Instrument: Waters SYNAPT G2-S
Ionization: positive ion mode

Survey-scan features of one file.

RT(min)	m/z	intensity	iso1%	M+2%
12.80	896.770	4.1e2	-	-
12.80	818.675	4.0e2	-	-
12.82	536.610	4.5e2	-	-
12.82	869.705	4.4e2	-	-
12.83	489.212	6.0e2	-	-
12.83	970.739	5.6e2	54	-
12.83	720.523	4.6e2	-	-
12.83	917.698	4.5e2	-	-
12.83	803.642	4.3e2	-	-
12.83	799.675	3.9e2	-	-
12.85	952.724	5.9e2	-	-
12.85	848.770	5.0e2	65	-
12.85	726.533	4.9e2	-	-
12.85	923.745	4.8e2	-	-
12.85	489.287	4.7e2	-	-
12.85	326.378	4.1e2	-	-
12.85	695.592	4.1e2	-	-
12.85	696.577	3.9e2	-	-
12.87	304.300	7.1e2	-	-
12.87	745.535	4.5e2	-	-
12.87	283.263	4.4e2	-	-
12.87	439.193	4.3e2	-	-
12.87	677.473	4.1e2	-	-
12.87	638.482	4.1e2	-	-
12.87	832.687	4.1e2	-	-
12.89	815.659	5.4e2	-	-
12.89	705.506	5.1e2	-	-
12.89	896.762	4.5e2	-	-
12.89	727.540	3.9e2	-	-
12.90	598.627	4.6e3	53	13
12.90	996.757	1.3e3	55	-
12.90	688.481	9.6e2	-	-
12.90	919.696	5.0e2	-	-
12.90	845.706	4.5e2	-	-
12.90	827.645	4.2e2	-	-
12.93	383.315	4.7e3	31	-
12.93	796.735	9.0e2	50	-
12.93	822.752	9.0e2	-	-
12.93	810.748	7.5e2	-	-
12.93	898.778	7.0e2	-	-
12.93	874.786	6.1e2	-	-
12.93	523.471	6.1e2	-	-
12.93	520.412	6.0e2	-	-
12.93	462.291	5.5e2	-	-
12.93	682.508	5.3e2	-	-
12.93	808.738	5.2e2	-	-
12.93	691.487	4.8e2	-	-
12.93	700.569	4.2e2	-	-
12.93	768.709	4.1e2	-	-
12.93	801.641	3.9e2	-	-
12.95	818.604	4.6e3	60	19
12.95	1075.837	4.0e3	66	26
12.95	1091.810	2.4e3	-	-
12.95	733.534	5.0e2	-	-
12.95	504.436	4.6e2	-	-
12.97	926.713	8.3e2	77	-
12.97	845.679	4.8e2	-	-
12.97	817.654	4.3e2	-	-
12.98	952.730	1.8e3	57	22
12.98	830.544	1.1e3	48	25
12.98	686.549	5.3e2	-	-
13.00	814.572	1.6e3	59	-
13.00	882.684	7.0e2	78	-
13.00	601.435	5.8e2	-	-
13.00	645.460	5.2e2	-	-
13.02	446.978	1.3e3	-	-
13.02	445.267	4.4e2	-	-
13.02	973.662	3.9e2	35	-
13.03	420.041	7.1e3	16	-
13.03	340.084	4.5e3	19	-
13.03	345.039	3.7e3	10	-
13.03	367.022	2.8e3	-	-
13.03	382.995	2.8e3	-	-
13.03	440.970	2.5e3	-	-
13.03	424.996	2.1e3	-	-
13.03	462.952	1.6e3	-	-
13.03	484.934	1.4e3	-	-
13.03	908.702	1.2e3	63	26
13.03	500.907	1.1e3	-	-
13.03	243.102	8.2e2	-	-
13.03	478.925	7.9e2	-	-
13.03	150.112	7.6e2	-	-
13.03	468.960	5.7e2	-	-
13.03	187.144	5.0e2	-	-
13.07	255.219	3.4e3	-	-
13.09	124.087	1.2e3	-	-
13.09	240.233	5.5e2	-	-
13.12	144.992	3.5e3	-	-
13.14	1036.790	6.6e3	-	-
13.14	1039.344	6.0e3	168	-
13.14	1112.551	3.8e3	-	-
13.14	935.506	2.7e3	-	-
13.14	1100.308	2.6e3	-	-
13.15	1100.603	8.1e3	106	-
13.15	1101.368	7.6e3	-	-
13.15	1166.203	7.4e3	71	-
13.15	1097.663	7.4e3	-	-
13.15	1097.777	7.3e3	-	-
13.15	985.645	7.2e3	-	-
13.15	1100.781	7.0e3	123	-
